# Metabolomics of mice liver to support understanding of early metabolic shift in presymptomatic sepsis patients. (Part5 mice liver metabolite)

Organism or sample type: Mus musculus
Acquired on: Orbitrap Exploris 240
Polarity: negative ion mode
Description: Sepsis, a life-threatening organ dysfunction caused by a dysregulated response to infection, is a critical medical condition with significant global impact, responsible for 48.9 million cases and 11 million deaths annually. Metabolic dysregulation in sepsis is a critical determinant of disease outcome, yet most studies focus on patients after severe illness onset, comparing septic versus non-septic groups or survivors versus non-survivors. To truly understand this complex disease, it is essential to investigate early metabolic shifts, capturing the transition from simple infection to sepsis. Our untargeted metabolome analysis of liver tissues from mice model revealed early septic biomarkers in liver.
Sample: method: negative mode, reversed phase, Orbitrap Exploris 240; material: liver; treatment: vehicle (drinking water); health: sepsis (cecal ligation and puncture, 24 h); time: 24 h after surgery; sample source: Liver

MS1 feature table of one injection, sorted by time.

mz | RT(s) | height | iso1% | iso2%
89.941 | 622 | 3.6e4 | - | -
223.901 | 624 | 1.0e5 | - | -
308.864 | 624 | 4.3e4 | - | -
594.838 | 624 | 3.7e4 | - | -
191.946 | 624 | 3.7e4 | - | -
518.831 | 624 | 3.6e4 | - | -
256.921 | 625 | 3.7e4 | - | -
219.951 | 626 | 1.1e5 | - | -
527.808 | 626 | 4.1e4 | - | -
174.952 | 626 | 3.7e4 | - | -
124.891 | 626 | 3.6e4 | - | -
425.258 | 626 | 2.3e5 | 20 | -
102.934 | 626 | 9.2e4 | - | -
204.974 | 626 | 3.9e4 | - | -
251.938 | 626 | 3.6e4 | - | -
480.811 | 629 | 4.2e4 | - | -
541.824 | 630 | 5.9e4 | - | -
178.904 | 631 | 4.1e4 | - | -
610.810 | 632 | 4.7e4 | - | -
617.767 | 632 | 4.2e4 | - | -
320.834 | 632 | 4.1e4 | - | -
644.850 | 632 | 3.6e4 | - | -
199.887 | 632 | 4.8e4 | - | -
187.889 | 633 | 5.6e4 | - | -
214.880 | 634 | 3.8e4 | - | -
469.284 | 635 | 1.4e5 | 28 | -
102.933 | 635 | 7.2e4 | - | -
200.859 | 636 | 5.3e4 | - | -
83.931 | 636 | 4.2e4 | - | -
384.935 | 637 | 5.6e4 | - | -
507.876 | 637 | 4.0e4 | - | -
616.768 | 638 | 3.7e4 | - | -
426.103 | 638 | 5.2e4 | - | -
145.926 | 638 | 4.8e4 | - | -
297.925 | 638 | 3.6e4 | - | -
102.934 | 640 | 6.7e4 | - | -
544.819 | 642 | 4.2e4 | - | -
164.895 | 642 | 3.6e4 | - | -
396.891 | 642 | 8.8e4 | - | -
233.890 | 642 | 4.1e4 | - | -
170.833 | 642 | 4.0e4 | - | -
262.858 | 642 | 3.7e4 | - | -
348.839 | 642 | 3.6e4 | - | -
513.311 | 643 | 9.8e4 | - | -
372.901 | 643 | 3.8e4 | - | -
117.000 | 643 | 3.6e4 | - | -
219.951 | 645 | 9.8e4 | - | -
294.869 | 645 | 5.0e4 | - | -
200.859 | 645 | 5.5e4 | - | -
271.874 | 645 | 3.7e4 | - | -
102.934 | 646 | 6.8e4 | - | -
127.942 | 646 | 4.1e4 | - | -
171.947 | 646 | 3.8e4 | - | -
321.210 | 647 | 8.8e4 | - | -
384.861 | 647 | 7.4e4 | - | -
274.960 | 647 | 4.7e4 | - | -
219.951 | 648 | 1.0e5 | - | -
390.873 | 648 | 3.9e4 | - | -
463.890 | 648 | 3.7e4 | - | -
557.337 | 649 | 7.3e4 | - | -
474.192 | 649 | 3.9e4 | - | -
579.813 | 649 | 3.6e4 | - | -
149.004 | 651 | 4.6e4 | - | -
223.900 | 652 | 8.8e4 | - | -
256.867 | 652 | 4.2e4 | - | -
256.921 | 652 | 3.6e4 | - | -
641.777 | 657 | 3.8e4 | - | -
619.767 | 657 | 4.9e4 | - | -
793.690 | 658 | 3.9e4 | - | -
102.934 | 659 | 7.7e4 | - | -
154.974 | 659 | 3.9e4 | - | -
222.950 | 660 | 5.1e4 | - | -
418.846 | 660 | 3.9e4 | - | -
365.884 | 661 | 4.3e4 | - | -
518.831 | 661 | 3.6e4 | - | -
233.890 | 661 | 3.9e4 | - | -
372.901 | 663 | 4.3e4 | - | -
271.228 | 663 | 4.2e4 | - | -
451.808 | 663 | 3.8e4 | - | -
616.768 | 663 | 3.7e4 | - | -
223.901 | 664 | 1.2e5 | - | -
519.778 | 664 | 3.8e4 | - | -
624.754 | 665 | 3.9e4 | - | -
566.346 | 665 | 3.9e4 | - | -
200.859 | 667 | 4.8e4 | - | -
83.931 | 667 | 4.0e4 | - | -
539.826 | 667 | 4.5e4 | - | -
147.939 | 667 | 3.9e4 | - | -
157.863 | 668 | 4.0e4 | - | -
314.848 | 668 | 3.6e4 | - | -
102.934 | 669 | 7.6e4 | - | -
343.893 | 669 | 3.8e4 | - | -
170.833 | 671 | 4.2e4 | - | -
147.942 | 672 | 4.1e4 | - | -
390.872 | 672 | 3.8e4 | - | -
166.994 | 672 | 3.7e4 | - | -
266.896 | 672 | 4.1e4 | - | -
264.889 | 672 | 3.6e4 | - | -
496.790 | 674 | 4.7e4 | - | -
162.933 | 674 | 4.1e4 | - | -
